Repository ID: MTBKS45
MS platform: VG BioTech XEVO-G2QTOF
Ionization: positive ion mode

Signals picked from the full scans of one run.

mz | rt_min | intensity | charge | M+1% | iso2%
98.513 | 5.77 | 3.7e2 | - | - | -
154.994 | 5.79 | 4.9e2 | - | - | -
169.978 | 5.79 | 7.3e2 | 1 | 22 | -
96.962 | 5.80 | 4.4e2 | - | - | -
112.520 | 5.81 | 3.9e2 | - | - | -
207.067 | 5.82 | 3.9e2 | - | - | -
186.982 | 5.82 | 3.7e2 | - | - | -
90.507 | 5.83 | 5.1e2 | - | - | -
616.245 | 5.83 | 3.8e2 | - | - | -
171.149 | 5.83 | 4.6e2 | - | - | -
207.067 | 5.84 | 3.5e2 | - | - | -
137.989 | 5.84 | 5.0e2 | - | - | -
615.254 | 5.84 | 7.5e2 | - | - | -
199.988 | 5.85 | 4.4e2 | - | - | -
616.244 | 5.85 | 3.8e2 | - | - | -
158.004 | 5.85 | 5.5e2 | - | - | -
156.966 | 5.86 | 4.7e2 | - | - | -
96.962 | 5.86 | 4.6e2 | - | - | -
285.125 | 5.86 | 3.8e2 | - | - | -
90.503 | 5.86 | 4.4e2 | - | - | -
207.067 | 5.89 | 4.4e2 | - | - | -
112.521 | 5.90 | 4.0e2 | - | - | -
169.978 | 5.90 | 8.0e2 | - | - | -
171.148 | 5.91 | 3.6e2 | - | - | -
111.985 | 5.91 | 3.8e2 | - | - | -
207.064 | 5.91 | 3.7e2 | - | - | -
199.989 | 5.91 | 6.7e2 | - | - | -
184.986 | 5.91 | 6.5e2 | - | - | -
89.508 | 5.92 | 7.0e2 | - | - | -
91.504 | 5.92 | 3.8e2 | - | - | -
110.522 | 5.92 | 3.6e2 | - | - | -
113.964 | 5.92 | 5.9e2 | - | - | -
158.001 | 5.92 | 3.7e2 | - | - | -
111.522 | 5.92 | 4.9e2 | - | - | -
159.963 | 5.93 | 5.1e2 | - | - | -
137.990 | 5.93 | 4.4e2 | - | - | -
171.149 | 5.93 | 3.8e2 | - | - | -
159.967 | 5.94 | 3.7e2 | - | - | -
199.991 | 5.95 | 5.1e2 | - | - | -
186.981 | 5.95 | 3.7e2 | - | - | -
112.519 | 5.96 | 3.5e2 | - | - | -
156.966 | 5.96 | 3.3e2 | - | - | -
159.964 | 5.97 | 4.0e2 | - | - | -
113.017 | 5.97 | 3.5e2 | - | - | -
89.507 | 5.97 | 8.0e2 | - | - | -
90.502 | 5.97 | 3.5e2 | - | - | -
199.988 | 5.98 | 5.5e2 | - | - | -
156.967 | 5.99 | 3.7e2 | - | - | -
111.986 | 5.99 | 3.6e2 | - | - | -
147.971 | 6.00 | 3.5e2 | - | - | -
96.961 | 6.00 | 5.2e2 | - | - | -
98.513 | 6.01 | 4.4e2 | - | - | -
156.968 | 6.01 | 3.9e2 | - | - | -
113.017 | 6.01 | 4.3e2 | - | - | -
90.507 | 6.02 | 7.2e2 | - | - | -
110.522 | 6.03 | 5.1e2 | - | - | -
139.989 | 6.03 | 6.2e2 | - | - | -
159.962 | 6.04 | 3.8e2 | - | - | -
199.988 | 6.05 | 5.5e2 | - | - | -
154.992 | 6.06 | 4.5e2 | - | - | -
154.989 | 6.06 | 6.2e2 | - | - | -
171.994 | 6.07 | 5.7e2 | - | - | -
109.023 | 6.07 | 3.6e2 | - | - | -
156.967 | 6.08 | 3.4e2 | - | - | -
139.989 | 6.08 | 4.6e2 | - | - | -
98.513 | 6.09 | 3.4e2 | - | - | -
137.988 | 6.09 | 5.3e2 | - | - | -
171.991 | 6.11 | 4.9e2 | - | - | -
112.519 | 6.12 | 4.2e2 | - | - | -
158.003 | 6.13 | 5.6e2 | - | - | -
171.148 | 6.14 | 3.6e2 | - | - | -
111.523 | 6.14 | 3.9e2 | - | - | -
156.967 | 6.14 | 3.5e2 | - | - | -
199.989 | 6.15 | 5.5e2 | - | - | -
91.505 | 6.15 | 3.4e2 | - | - | -
184.986 | 6.15 | 7.3e2 | 1 | 7 | 40
90.506 | 6.16 | 7.0e2 | - | - | -
111.985 | 6.17 | 3.7e2 | - | - | -
139.987 | 6.17 | 4.3e2 | - | - | -
96.961 | 6.17 | 4.3e2 | - | - | -
98.512 | 6.18 | 4.4e2 | - | - | -
90.507 | 6.19 | 7.0e2 | - | - | -
139.990 | 6.19 | 4.0e2 | - | - | -
163.039 | 6.20 | 3.5e2 | - | - | -
112.520 | 6.20 | 4.2e2 | - | - | -
110.522 | 6.20 | 4.2e2 | - | - | -
171.992 | 6.20 | 5.2e2 | - | - | -
159.966 | 6.21 | 3.4e2 | - | - | -
159.963 | 6.21 | 4.8e2 | - | - | -
171.150 | 6.22 | 4.1e2 | - | - | -
113.017 | 6.23 | 4.3e2 | - | - | -
154.991 | 6.23 | 6.5e2 | - | - | -
139.987 | 6.23 | 4.7e2 | - | - | -
156.968 | 6.23 | 4.8e2 | - | - | -
91.502 | 6.24 | 3.6e2 | - | - | -
141.982 | 6.26 | 3.6e2 | - | - | -
159.962 | 6.26 | 4.0e2 | 1 | 18 | -
113.964 | 6.26 | 5.6e2 | - | - | -
139.988 | 6.27 | 5.2e2 | - | - | -
98.513 | 6.27 | 3.4e2 | - | - | -
